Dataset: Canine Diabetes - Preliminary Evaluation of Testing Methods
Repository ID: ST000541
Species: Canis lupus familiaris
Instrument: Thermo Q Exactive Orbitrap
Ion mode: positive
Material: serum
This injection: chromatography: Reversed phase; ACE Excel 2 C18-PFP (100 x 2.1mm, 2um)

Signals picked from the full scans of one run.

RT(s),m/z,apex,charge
946,85.076,1.3e6,-
946,89.507,7.2e5,-
946,103.086,2.3e5,-
947,270.278,3.0e5,1
947,367.188,3.8e5,1
948,89.008,5.3e5,-
948,91.008,4.0e5,-
948,127.112,5.1e5,-
948,422.289,4.5e5,1
948,405.262,2.8e5,1
948,70.991,2.0e5,-
949,427.245,5.8e5,1
949,92.503,3.7e5,-
949,89.507,6.8e5,-
949,85.076,3.6e5,-
949,74.060,3.2e5,-
949,91.008,4.2e5,-
949,70.991,1.9e5,-
949,126.102,1.8e5,-
950,110.071,6.2e5,-
950,113.070,3.8e5,-
950,140.082,1.7e5,-
950,256.915,2.5e5,-
950,400.341,2.2e5,1
951,85.076,1.0e6,-
951,89.507,6.6e5,-
951,89.008,4.8e5,-
951,103.086,2.1e5,-
952,89.507,7.4e5,-
952,89.008,5.4e5,-
952,70.991,2.0e5,-
952,128.118,1.9e5,-
952,126.103,1.8e5,-
952,91.008,3.9e5,-
952,113.070,2.5e5,-
953,85.076,8.2e5,1
953,109.023,4.6e5,-
953,81.520,3.1e5,-
953,100.510,1.0e6,-
954,91.008,4.1e5,-
954,91.005,1.7e5,-
954,113.070,1.7e5,-
954,81.520,2.7e5,-
955,89.507,6.3e5,-
955,85.076,9.5e5,-
955,81.520,2.9e5,-
955,352.177,1.3e6,1
956,89.507,6.8e5,-
956,89.008,4.5e5,-
956,92.503,3.5e5,-
956,113.070,3.0e5,-
956,255.231,2.1e5,1
956,128.118,1.6e5,-
957,109.023,4.2e5,-
957,92.503,3.6e5,-
958,70.991,2.2e5,-
958,85.076,9.6e5,-
958,113.070,1.7e5,-
959,305.247,5.6e5,1
959,361.166,3.1e5,1
959,89.008,4.7e5,-
959,91.008,3.8e5,-
959,81.520,2.9e5,-
960,89.507,6.8e5,-
960,85.076,1.1e6,-
960,91.008,4.1e5,-
960,103.086,3.7e5,-
960,110.989,3.5e5,-
960,81.520,2.9e5,-
960,113.070,2.7e5,-
960,126.103,2.4e5,-
961,426.356,3.8e5,-
961,315.252,6.8e5,1
961,91.008,3.9e5,-
961,337.234,2.8e5,1
961,70.991,2.3e5,-
962,85.076,1.3e6,1
962,99.055,4.9e5,-
962,113.070,4.6e5,-
962,128.118,3.3e5,-
962,81.045,3.1e5,-
962,126.103,2.4e5,-
962,140.082,1.9e5,-
962,87.055,1.9e5,-
962,87.092,1.9e5,-
962,92.503,3.1e5,-
962,81.520,3.1e5,-
962,89.008,4.6e5,-
963,81.520,2.9e5,-
963,70.991,1.9e5,-
963,89.507,7.1e5,-
963,92.503,3.4e5,-
964,89.008,4.7e5,-
964,70.991,2.0e5,-
964,235.131,1.9e5,2
964,255.645,3.8e5,2
964,113.070,2.2e5,-
964,331.283,1.9e5,-
965,389.267,1.7e5,1
965,85.076,1.1e6,-
965,103.086,2.2e5,-
966,92.503,3.2e5,-
966,429.260,1.7e5,1
966,70.991,2.0e5,-
966,81.520,2.9e5,-
966,91.008,4.0e5,-
966,85.076,5.1e5,-
966,109.022,4.3e5,-
967,85.076,3.9e5,-
967,89.507,6.8e5,-
967,89.008,4.7e5,-
968,92.503,3.3e5,-
968,81.520,3.3e5,-
968,85.076,5.1e5,-
968,113.070,2.7e5,-
968,127.111,5.2e5,-
968,111.054,2.1e5,-
969,427.244,2.1e5,-
969,91.008,3.9e5,-
969,122.071,2.1e5,-
969,120.055,1.6e5,-
970,85.076,8.9e5,1
970,113.070,4.8e5,-
970,103.086,2.8e5,-
970,128.118,2.6e5,-
970,140.082,2.1e5,-
970,126.102,2.0e5,-
970,81.520,3.0e5,-
971,89.008,4.0e5,-
972,85.076,9.3e5,-
972,89.507,6.3e5,-
972,92.503,3.4e5,-
972,128.118,2.4e5,-
972,126.103,1.8e5,-
972,70.991,1.8e5,-
972,782.568,8.1e5,-
973,81.520,2.8e5,-
973,89.507,6.3e5,-
973,263.236,2.7e5,1
973,140.068,4.5e5,1
973,81.520,3.0e5,-
974,804.549,3.1e5,1
974,721.574,2.3e5,1
974,70.991,1.8e5,-
974,719.557,1.8e5,-
974,341.158,1.6e5,1
974,281.247,7.5e5,-
974,85.076,3.9e5,-
974,90.977,3.0e5,-
974,113.070,1.9e5,-
974,128.118,1.6e5,-
974,651.498,2.0e5,1
974,436.230,2.9e5,-
975,269.225,1.7e5,1
975,91.008,4.4e5,-
975,89.008,4.1e5,-
975,89.507,6.3e5,-
976,113.070,3.0e5,-
976,70.991,2.1e5,-
976,92.503,3.2e5,-
977,81.520,2.6e5,-
977,282.278,6.9e5,1
977,70.991,1.8e5,-
978,85.076,7.3e5,-
978,91.502,2.1e5,-
978,89.008,4.2e5,-
978,81.520,3.1e5,-
978,431.387,2.1e5,-
978,165.091,4.4e5,-
978,109.023,4.0e5,-
979,89.507,7.1e5,-
979,110.989,3.5e5,-
979,113.070,4.6e5,-
979,91.008,4.4e5,-
979,103.086,3.4e5,-
979,128.118,3.3e5,-
979,140.082,1.8e5,-
979,89.008,4.3e5,-
979,92.503,3.4e5,-
979,126.102,2.7e5,-
980,70.991,2.1e5,-
980,423.250,2.2e5,1
980,89.507,6.6e5,-
980,286.228,3.1e5,1
981,269.226,4.4e5,-
981,111.054,2.2e5,-
981,70.991,2.1e5,-
981,92.503,3.2e5,-
981,103.050,3.0e5,-
982,89.507,6.9e5,-
982,70.991,2.1e5,-
982,89.008,4.2e5,-
983,113.070,2.0e5,-
984,109.023,3.7e5,-
984,110.989,3.5e5,-
984,81.520,2.8e5,-
984,92.503,3.3e5,-
984,89.507,6.1e5,-
984,91.008,4.2e5,-
984,70.991,2.0e5,-
